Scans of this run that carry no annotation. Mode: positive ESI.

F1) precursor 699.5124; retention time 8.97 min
699.504 999, 617.463 851, 618.464 400, 309.280 225, 697.536 206, 227.204 183, 129.091 152, 173.159 148, 214.164 144, 697.492 124, 374.248 117, 596.366 109, 401.783 105, 573.427 105, 291.215 101, 308.209 101, 261.143 97, 347.270 97

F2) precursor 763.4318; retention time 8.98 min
763.425 999, 643.476 219, 644.480 130, 255.233 89, 662.486 72, 283.267 54, 761.554 49, 349.266 42, 105.069 40, 239.088 39, 284.266 38, 395.309 38, 227.198 37, 646.488 32, 185.133 31, 645.483 31, 663.492 30, 684.467 30

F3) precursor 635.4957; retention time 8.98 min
635.491 999, 173.152 233, 115.112 152, 626.975 149, 633.435 101, 233.174 89, 633.978 89, 269.729 86, 429.289 86, 125.096 81, 627.482 81, 633.921 81, 174.156 78, 301.212 76, 626.924 76, 311.218 73, 629.450 73, 633.490 71

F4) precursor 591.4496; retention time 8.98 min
591.445 999, 173.152 123, 117.090 107, 231.192 90, 589.439 73, 115.112 72, 341.211 64, 583.444 59, 201.172 55, 540.340 51, 573.480 51, 323.290 50, 439.820 48, 116.119 46, 233.177 46, 380.749 46, 118.098 44, 495.375 44

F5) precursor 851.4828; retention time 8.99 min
851.476 999, 731.528 261, 732.528 117, 283.270 111, 227.200 82, 239.088 75, 255.233 66, 271.158 62, 705.510 60, 751.545 60, 182.975 58, 445.114 58, 133.090 55, 292.216 55, 750.548 55, 291.269 53, 447.315 53, 588.449 53

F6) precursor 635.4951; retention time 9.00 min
635.489 999, 626.975 177, 627.477 117, 269.723 82, 173.153 69, 233.176 55, 627.978 48, 115.113 46, 630.457 43, 231.198 40, 272.200 40, 628.483 38, 117.091 35, 633.471 35, 174.156 34, 629.454 33, 405.333 27, 214.156 26

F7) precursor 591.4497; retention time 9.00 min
591.444 999, 255.234 65, 173.152 57, 199.133 53, 295.191 47, 588.427 47, 337.106 45, 269.719 44, 271.151 41, 568.956 41, 117.093 38, 232.195 38, 330.254 37, 371.771 37, 586.974 37, 589.408 37, 127.152 35, 145.101 35

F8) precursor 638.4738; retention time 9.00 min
635.490 999, 638.469 863, 635.992 764, 636.492 399, 626.973 154, 173.154 142, 627.476 115, 115.112 103, 117.091 89, 627.981 78, 629.960 75, 629.459 53, 233.176 50, 636.077 50, 255.160 48, 634.769 47, 227.199 46, 347.280 41

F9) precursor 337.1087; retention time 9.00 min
337.105 999, 273.162 47, 335.208 47, 107.966 28

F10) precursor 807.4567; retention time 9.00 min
807.452 999, 687.499 285, 227.198 135, 706.521 119, 707.517 110, 688.520 100, 523.362 89, 171.136 82, 283.267 73, 447.294 64, 173.152 59, 299.727 59, 181.116 57, 228.200 57, 386.798 57, 804.646 57, 186.136 55, 211.131 55

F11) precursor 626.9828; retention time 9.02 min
626.976 999, 173.154 548, 233.177 293, 115.111 274, 269.721 224, 327.759 208, 625.469 191, 301.219 183, 117.089 163, 231.196 163, 330.237 158, 625.434 138, 241.195 136, 270.224 130, 624.460 130, 175.134 122, 298.738 113, 487.317 113

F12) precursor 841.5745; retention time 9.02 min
841.563 999, 744.590 282, 227.200 164, 838.616 128, 837.612 121, 233.180 115, 749.544 105, 307.271 98, 321.736 98, 125.058 92, 186.122 88, 241.118 82, 327.197 82, 750.536 82, 162.136 79, 188.031 79, 255.065 79, 133.064 75

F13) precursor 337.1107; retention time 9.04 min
107.971 999, 231.217 951, 195.119 904

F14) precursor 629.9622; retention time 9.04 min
627.478 999, 626.978 638, 173.154 615, 627.978 580, 629.955 406, 233.175 328, 231.196 303, 115.113 219, 174.156 205, 269.721 189, 117.092 185, 309.225 169, 243.176 160, 175.134 158, 298.742 150, 214.161 145, 357.285 132, 405.327 123

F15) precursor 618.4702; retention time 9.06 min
173.154 999, 115.113 404, 117.093 371, 615.929 347, 231.195 318, 289.241 302, 291.217 277, 233.176 236, 349.258 236, 616.448 224, 174.158 163, 348.236 163, 175.133 155, 249.207 155, 407.303 143, 234.181 135, 350.257 130, 616.942 130

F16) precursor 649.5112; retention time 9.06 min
649.507 999, 646.456 454, 646.947 236, 337.105 227, 647.460 219, 173.156 176, 645.952 176, 115.111 129, 647.411 101, 641.483 86, 647.934 86, 626.966 73, 640.990 73, 117.089 71, 641.990 69, 627.005 62, 179.110 58, 580.524 58

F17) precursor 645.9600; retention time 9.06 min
645.956 999, 637.948 126, 173.156 124, 642.452 122, 642.997 89, 117.091 87, 291.215 85, 640.987 85, 642.953 79, 643.956 64, 233.169 62, 115.113 57, 141.113 54, 251.165 49, 637.443 49, 269.197 45, 641.939 45, 127.092 44

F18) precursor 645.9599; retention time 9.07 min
645.954 999, 642.455 205, 641.944 178, 642.941 152, 173.155 94, 642.983 81, 281.252 77, 365.154 77, 637.435 75, 642.082 73, 644.141 73, 548.388 60, 269.863 58, 290.218 58, 99.046 56, 117.092 56, 251.168 56, 337.105 56

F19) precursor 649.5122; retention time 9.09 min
649.506 999, 646.456 468, 645.953 207, 646.956 198, 647.451 122, 640.988 100, 173.155 75, 647.950 63, 338.104 57, 337.110 55, 115.112 53, 641.498 50, 280.179 33, 637.942 31, 117.089 28, 647.122 26, 646.123 25, 647.923 23

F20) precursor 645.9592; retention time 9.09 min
645.957 999, 642.455 189, 641.949 107, 643.452 99, 173.156 86, 637.441 73, 643.466 67, 309.204 63, 642.952 63, 233.171 60, 641.004 57, 638.440 51, 519.449 41, 637.949 41, 280.193 39, 644.146 39, 622.272 38, 638.535 38

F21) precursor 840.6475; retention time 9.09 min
227.201 999, 840.642 716, 228.203 191, 839.072 63, 283.265 55, 640.945 43, 213.176 38, 299.734 38, 255.230 37, 384.841 37, 309.897 35, 233.183 34, 521.354 34, 838.689 34, 213.103 33, 243.061 33, 171.138 31, 371.216 31

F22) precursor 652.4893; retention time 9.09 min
649.505 999, 650.008 928, 650.509 547, 652.483 364, 337.102 286, 648.935 200, 650.437 166, 649.431 164, 649.939 125, 626.981 112, 650.147 112, 627.487 105, 175.132 103, 231.193 95, 648.427 95, 338.110 90, 641.485 88, 233.172 85

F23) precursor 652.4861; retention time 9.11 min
650.007 999, 649.503 759, 650.508 430, 652.483 383, 649.435 276, 337.106 236, 648.933 196, 649.936 178, 641.495 163, 173.156 103, 626.976 83, 627.476 74, 627.968 74, 115.113 65, 641.996 65, 338.107 62, 101.096 60, 640.997 60

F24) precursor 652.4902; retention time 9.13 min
650.006 999, 649.505 706, 650.506 460, 652.487 393, 648.938 218, 337.103 208, 649.426 175, 173.155 144, 649.943 121, 648.428 116, 117.094 103, 233.172 103, 261.219 103, 650.433 103, 227.198 90, 615.492 90, 626.973 90, 641.495 82

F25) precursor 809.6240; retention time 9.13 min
809.615 999, 117.091 431, 173.153 205, 231.194 194, 365.135 144, 175.132 133, 807.043 133, 115.076 122, 232.202 122, 640.947 115, 344.126 97, 135.117 93, 716.296 93, 133.089 90, 277.225 90, 284.275 90, 802.469 90, 356.802 86

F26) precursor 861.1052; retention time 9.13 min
283.264 999, 227.201 919, 255.233 566, 861.096 539, 133.084 283, 859.143 239, 256.235 234, 284.269 212, 115.076 203, 174.155 190, 113.061 168, 177.114 133, 858.618 124, 859.571 119, 375.191 115, 229.207 110, 331.176 110, 423.840 110

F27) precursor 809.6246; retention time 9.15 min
809.614 999, 233.177 265, 117.091 220, 227.200 156, 283.263 140, 118.093 134, 115.112 128, 805.564 123, 173.152 120, 640.450 89, 640.945 89, 807.543 89, 365.136 87, 807.683 87, 802.897 81, 543.390 78, 801.604 78, 101.098 73

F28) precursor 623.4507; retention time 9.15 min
620.464 999, 620.968 736, 173.155 512, 623.448 493, 298.742 288, 233.174 265, 269.720 259, 621.471 257, 115.113 180, 270.222 166, 174.158 135, 297.285 118, 289.238 114, 175.135 112, 117.091 106, 231.196 104, 328.263 104, 347.276 97

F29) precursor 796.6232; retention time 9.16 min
227.201 999, 796.614 815, 255.231 179, 228.203 159, 283.267 149, 794.558 147, 795.067 136, 199.168 81, 788.539 81, 117.090 67, 787.064 62, 284.266 60, 779.589 60, 545.338 53, 786.043 53, 365.144 50, 233.192 48, 778.567 48

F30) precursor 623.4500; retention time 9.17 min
620.465 999, 623.446 890, 620.970 792, 621.468 571, 173.154 362, 289.241 287, 231.196 284, 298.741 273, 269.720 250, 117.093 172, 233.179 158, 118.090 141, 115.113 135, 270.215 123, 175.135 121, 174.158 112, 327.763 112, 273.205 98

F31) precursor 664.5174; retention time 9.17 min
664.511 999, 199.173 271, 662.492 243, 231.195 161, 656.504 153, 115.076 139, 173.155 136, 656.999 114, 413.273 100, 661.473 100, 269.719 96, 97.101 93, 121.018 93, 656.004 93, 313.160 89, 101.060 86, 117.095 86, 356.780 86

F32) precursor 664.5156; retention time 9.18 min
664.510 999, 117.090 127, 656.000 116, 233.175 100, 656.500 100, 173.153 89, 227.198 61, 115.114 54, 658.473 53, 231.197 49, 429.282 49, 661.503 48, 255.233 41, 298.745 41, 339.282 38, 662.507 38, 662.580 35, 141.112 34

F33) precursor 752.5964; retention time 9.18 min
227.201 999, 752.589 629, 228.205 270, 365.145 68, 283.266 50, 750.657 45, 109.103 44, 750.569 44, 337.105 38, 177.167 31, 306.731 31

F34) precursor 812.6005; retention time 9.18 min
810.118 999, 809.616 722, 810.616 668, 812.592 583, 173.154 239, 283.263 200, 231.198 178, 117.092 162, 255.229 104, 115.112 103, 233.176 86, 175.134 70, 227.197 68, 811.056 67, 796.557 65, 118.092 61, 347.274 61, 365.136 61

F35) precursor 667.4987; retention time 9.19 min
664.511 999, 667.489 824, 665.013 730, 665.515 227, 173.157 170, 656.495 129, 655.995 127, 115.112 105, 231.193 100, 233.176 96, 255.234 96, 117.092 92, 175.135 81, 214.156 68, 199.164 66, 658.469 66, 663.966 63, 656.998 61

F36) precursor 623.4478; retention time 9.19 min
620.466 999, 620.969 749, 623.445 509, 621.470 377, 115.112 287, 173.154 184, 255.227 140, 298.739 140, 621.530 140, 619.924 108, 291.221 86, 369.263 83, 117.090 78, 175.132 78, 347.279 76, 621.895 76, 270.223 66, 159.138 64

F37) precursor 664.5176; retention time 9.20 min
664.510 999, 173.152 101, 655.993 95, 656.498 86, 117.093 33, 656.995 33, 231.196 29, 658.478 27, 115.113 26, 659.477 26, 327.760 25, 658.000 24, 328.257 23, 657.493 23, 175.135 21, 662.479 21, 658.966 19, 660.490 19

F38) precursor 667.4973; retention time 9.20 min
664.511 999, 665.011 877, 667.491 731, 665.513 545, 173.154 130, 655.994 110, 115.111 107, 658.976 75, 656.499 73, 175.132 69, 117.092 64, 298.740 57, 664.639 57, 269.719 54, 656.989 52, 429.285 41, 663.989 35, 659.468 34

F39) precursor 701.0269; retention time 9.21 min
701.022 999, 117.092 330, 698.563 259, 691.991 232, 697.980 227, 630.522 173, 233.174 168, 321.248 168, 699.513 168, 661.460 157, 97.030 151, 131.076 146, 447.059 146, 243.176 140, 243.939 140, 656.326 140, 135.122 135, 369.256 135

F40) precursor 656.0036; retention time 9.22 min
656.000 999, 173.155 523, 115.112 263, 231.196 260, 411.361 225, 117.091 200, 653.501 160, 269.718 153, 327.762 147, 654.491 144, 233.174 138, 241.193 128, 298.738 128, 251.189 125, 338.109 125, 464.361 116, 603.412 106, 272.700 103

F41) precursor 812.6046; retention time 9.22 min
810.115 999, 809.614 744, 812.597 718, 810.620 383, 115.112 115, 365.135 103, 173.154 100, 227.201 76, 289.232 70, 231.196 64, 283.264 54, 117.092 52, 255.235 52, 311.215 46, 366.138 42, 810.288 40, 175.134 39, 808.561 39

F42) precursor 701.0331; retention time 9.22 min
173.155 999, 699.500 982, 692.003 950, 693.019 573, 115.111 557, 232.203 508, 427.296 508, 692.516 459, 698.509 459, 117.090 442, 161.097 426, 693.568 426, 698.577 410, 131.068 377, 227.120 377, 263.229 377, 307.264 377, 619.398 377

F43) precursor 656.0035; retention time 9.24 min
655.997 999, 173.154 514, 269.720 257, 298.743 236, 231.197 229, 327.761 215, 115.112 190, 233.175 187, 272.198 153, 175.134 143, 270.219 143, 347.277 133, 405.321 132, 117.091 125, 243.177 99, 653.494 95, 232.201 89, 174.159 86

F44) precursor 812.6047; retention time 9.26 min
810.117 999, 809.615 793, 812.595 657, 810.618 528, 173.154 206, 115.113 140, 117.092 130, 365.136 89, 233.175 81, 283.265 68, 810.012 53, 810.543 51, 175.132 42, 231.198 42, 429.282 40, 309.206 38, 291.223 37, 115.078 36

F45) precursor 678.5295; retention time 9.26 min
678.525 999, 675.475 560, 365.138 448, 675.981 439, 674.976 380, 255.230 298, 676.484 211, 337.103 180, 676.969 132, 366.140 121, 338.105 118, 173.153 115, 666.968 110, 231.194 90, 291.218 82, 676.929 82, 341.766 79, 139.065 76

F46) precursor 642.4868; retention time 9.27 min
642.478 999, 640.446 512, 640.949 384, 638.971 226, 173.152 184, 639.480 175, 639.964 162, 291.222 158, 309.277 158, 525.401 137, 269.719 115, 301.222 111, 115.117 107, 232.194 107, 95.087 102, 269.984 102, 634.462 102, 639.381 102

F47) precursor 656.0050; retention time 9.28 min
655.997 999, 173.154 545, 231.197 229, 298.741 215, 117.091 209, 115.112 200, 269.720 192, 270.222 121, 233.173 117, 301.218 106, 327.760 99, 175.134 97, 243.177 90, 328.261 90, 356.783 78, 299.243 73, 347.278 72, 289.238 68

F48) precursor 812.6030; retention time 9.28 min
812.594 999, 810.115 983, 809.611 726, 810.616 617, 173.154 170, 115.113 153, 233.175 82, 231.195 61, 801.609 58, 801.086 49, 117.091 44, 309.278 44, 175.133 38, 810.985 36, 347.279 36, 116.110 33, 810.034 31, 232.198 30

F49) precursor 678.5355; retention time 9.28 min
675.476 999, 674.971 755, 365.137 516, 675.974 351, 676.476 301, 255.233 230, 337.104 205, 115.112 173, 173.154 166, 670.005 137, 256.234 132, 676.971 121, 231.197 119, 670.518 94, 117.094 89, 676.567 89, 676.924 87, 656.000 82

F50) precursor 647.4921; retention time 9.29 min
173.154 999, 231.195 480, 115.112 422, 645.459 408, 644.954 294, 337.104 261, 291.216 236, 647.483 194, 289.235 189, 407.299 189, 115.075 186, 174.157 186, 233.173 186, 349.258 166, 117.090 150, 118.097 147, 175.133 130, 232.194 122

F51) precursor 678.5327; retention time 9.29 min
678.528 999, 674.975 462, 675.479 445, 675.978 393, 365.135 279, 676.474 149, 255.232 130, 297.277 101, 337.102 87, 173.153 79, 676.964 77, 366.140 59, 663.446 58, 338.113 56, 670.027 55, 674.477 55, 231.200 51, 666.462 49

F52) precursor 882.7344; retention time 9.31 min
145.122 999, 289.237 488, 433.357 220, 882.722 215, 217.180 212, 505.412 173, 361.295 167, 434.360 118, 669.971 118, 577.451 115, 650.523 106, 866.680 103, 867.686 94, 362.299 91, 272.167 88, 290.241 88, 506.418 88, 117.092 85

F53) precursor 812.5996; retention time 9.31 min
810.115 999, 812.593 721, 809.616 631, 810.616 559, 173.155 174, 231.197 98, 117.090 69, 115.112 62, 233.173 49, 801.101 45, 810.015 45, 175.134 43, 159.140 38, 809.213 36, 234.176 34, 485.351 32, 174.163 31, 214.160 31

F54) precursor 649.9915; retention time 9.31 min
173.154 999, 649.987 854, 117.092 438, 233.177 425, 407.298 425, 115.114 386, 349.262 320, 175.137 298, 232.198 289, 289.237 263, 234.177 210, 647.989 210, 337.105 206, 291.217 197, 647.439 175, 647.555 175, 115.074 171, 465.338 162

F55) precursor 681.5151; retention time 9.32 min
679.027 999, 678.525 975, 679.526 556, 365.136 545, 678.961 334, 678.455 318, 337.102 287, 677.956 276, 678.242 175, 117.090 145, 677.452 140, 366.141 131, 297.280 123, 679.109 112, 227.201 101, 173.154 90, 231.193 85, 244.103 74

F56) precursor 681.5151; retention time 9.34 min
679.026 999, 678.524 813, 679.529 462, 365.136 382, 297.281 272, 337.105 272, 678.458 229, 677.453 183, 677.952 165, 366.142 144, 338.105 134, 656.505 128, 663.457 125, 280.262 110, 211.200 95, 308.243 95, 357.772 86, 115.111 79

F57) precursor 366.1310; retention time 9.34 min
252.881 999, 306.142 958, 158.964 916, 140.110 832, 243.096 832, 347.309 832, 364.197 832, 247.895 791, 244.107 708, 105.033 666

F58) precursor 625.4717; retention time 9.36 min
625.467 999, 117.092 95, 588.531 89, 623.467 86, 226.228 83, 228.209 75, 334.997 75, 301.720 72, 247.163 70, 269.719 70, 428.309 70, 184.871 67, 185.130 67, 388.277 67, 423.337 64, 498.011 64, 510.920 64, 101.064 61

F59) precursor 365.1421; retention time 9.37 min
365.137 999, 243.100 26, 163.069 16, 126.063 14, 151.093 14, 166.089 14, 192.942 14, 291.079 13, 305.159 13

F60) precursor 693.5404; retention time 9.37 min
691.622 999, 691.472 877, 115.114 836, 173.151 755, 227.196 734, 690.451 734, 691.557 714, 685.016 653, 124.081 592, 691.537 571, 280.252 551, 345.241 551, 173.042 530, 690.399 530, 117.095 510, 191.113 510, 480.405 510, 683.448 510

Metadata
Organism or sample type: Homo sapiens
Instrument: maXis
Sample: material: skin swab
Study: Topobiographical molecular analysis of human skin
